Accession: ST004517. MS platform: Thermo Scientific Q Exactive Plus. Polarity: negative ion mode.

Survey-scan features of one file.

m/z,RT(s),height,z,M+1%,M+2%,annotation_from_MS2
121.0296,368,1.3e6,1,7,-,
89.0244,371,1.8e6,-,-,-,
289.0720,372,4.7e6,1,15,1,
441.0128,373,1.1e7,1,14,93,
458.0031,373,5.8e6,1,13,98,
445.0066,373,3.1e6,1,15,10,
461.9969,373,1.7e6,1,14,10,
432.9810,373,1.1e6,1,13,47,
527.0862,374,1.6e6,1,20,92,
131.0713,374,3.4e7,1,6,1,
89.0244,375,1.7e6,-,-,-,
89.0245,378,1.6e6,-,-,-,
427.2187,379,4.3e6,1,20,4,
190.0513,383,1.5e6,1,10,-,
187.0072,386,2.4e6,1,7,4,
207.0664,387,2.6e6,1,12,1,
159.0664,387,2.0e6,-,-,-,
159.0664,393,9.3e6,1,8,1,
225.1135,394,2.7e6,1,13,1,
471.2450,397,3.8e6,1,22,4,
209.0458,400,2.8e6,1,11,1,
324.0584,401,1.2e6,1,10,8,
163.0402,404,1.9e6,-,-,-,
163.0402,409,8.0e6,-,-,-,
119.0502,409,1.0e6,1,8,-,
165.0557,410,2.0e6,-,-,-,C9H9O3-
89.0245,412,1.5e6,-,-,-,
165.0558,413,5.4e6,-,-,-,C9H9O3-
515.2712,413,3.6e6,1,25,5,
321.1458,414,3.6e6,1,16,2,
184.0981,415,1.1e6,1,10,-,
173.0820,416,2.0e6,1,8,1,
165.0557,418,9.2e6,-,-,-,
195.0664,419,2.0e6,1,11,-,
494.0942,419,1.7e6,1,23,4,
259.0249,419,1.3e6,1,13,1,
431.0982,420,1.1e7,1,22,4,
165.0557,421,2.9e7,1,10,-,
89.0244,421,1.6e6,-,-,-,
147.0452,421,1.5e6,1,8,-,
165.0558,425,6.9e6,-,-,-,C9H9O3-
89.0245,427,1.6e6,-,-,-,
559.2975,428,3.1e6,1,26,6,
193.0507,437,2.4e6,1,10,-,
603.3235,441,2.8e6,1,29,7,
89.0245,441,1.5e6,-,-,-,
679.3757,445,1.2e6,1,31,8,
294.0478,447,1.9e6,1,10,8,
204.0667,449,1.2e7,1,12,-,
89.0245,449,1.3e6,-,-,-,
647.3496,453,2.3e6,1,31,7,
153.0922,454,1.0e6,1,9,-,
723.4021,457,1.5e6,1,34,9,
153.0922,457,1.0e6,-,-,-,
89.0245,458,1.4e6,-,-,-,
691.3756,464,2.1e6,1,33,9,
767.4508,467,1.7e6,1,37,10,
89.0245,469,1.4e6,-,-,-,
422.1756,470,3.0e6,1,23,3,
735.4021,474,1.6e6,1,36,10,
447.2059,475,1.5e6,1,23,3,
811.4781,477,1.8e6,1,38,11,
422.1757,478,3.0e6,1,22,3,
89.0245,478,1.4e6,-,-,-,
144.0455,478,3.2e6,1,9,-,
283.0677,482,2.3e6,1,8,6,
167.0715,484,1.2e6,1,10,-,
779.4510,484,1.4e6,1,38,11,
89.0245,484,1.3e6,-,-,-,
855.5303,486,1.7e6,1,42,12,
187.0977,493,5.3e6,1,9,1,
89.0245,493,1.3e6,-,-,-,
823.4787,493,1.2e6,1,43,11,
899.5594,495,1.7e6,1,45,13,
89.0244,495,1.4e6,-,-,-,
89.0245,498,1.2e6,-,-,-,
943.5695,503,1.7e6,1,44,15,
89.0244,504,1.3e6,-,-,-,
987.5979,511,1.4e6,1,49,16,
89.0245,514,1.2e6,-,-,-,
89.0244,518,1.3e6,-,-,-,
1031.6258,518,1.3e6,1,50,18,
317.1507,525,3.9e6,1,19,2,
1075.6334,525,1.1e6,1,52,18,
1119.6604,532,9.9e5,1,54,18,
243.1239,536,1.4e6,1,12,1,4-Oxododecanedioic acid; C12H20O5 [M-H]-
283.1189,537,1.7e6,1,14,1,C14H19O6-
317.1507,542,4.0e6,1,19,2,
89.0244,545,1.3e6,-,-,-,
89.0245,552,1.3e6,-,-,-,
503.2799,554,1.3e6,1,27,3,
112.9856,556,1.2e6,-,-,-,
89.0245,557,1.2e6,-,-,-,
651.2870,564,1.0e6,-,-,-,
89.0244,567,1.4e6,-,-,-,
589.3032,569,2.9e7,1,37,8,
652.2986,569,1.1e6,1,38,8,
89.0245,572,1.4e6,-,-,-,
112.9857,580,1.2e6,-,-,-,
89.0245,585,1.2e6,-,-,-,
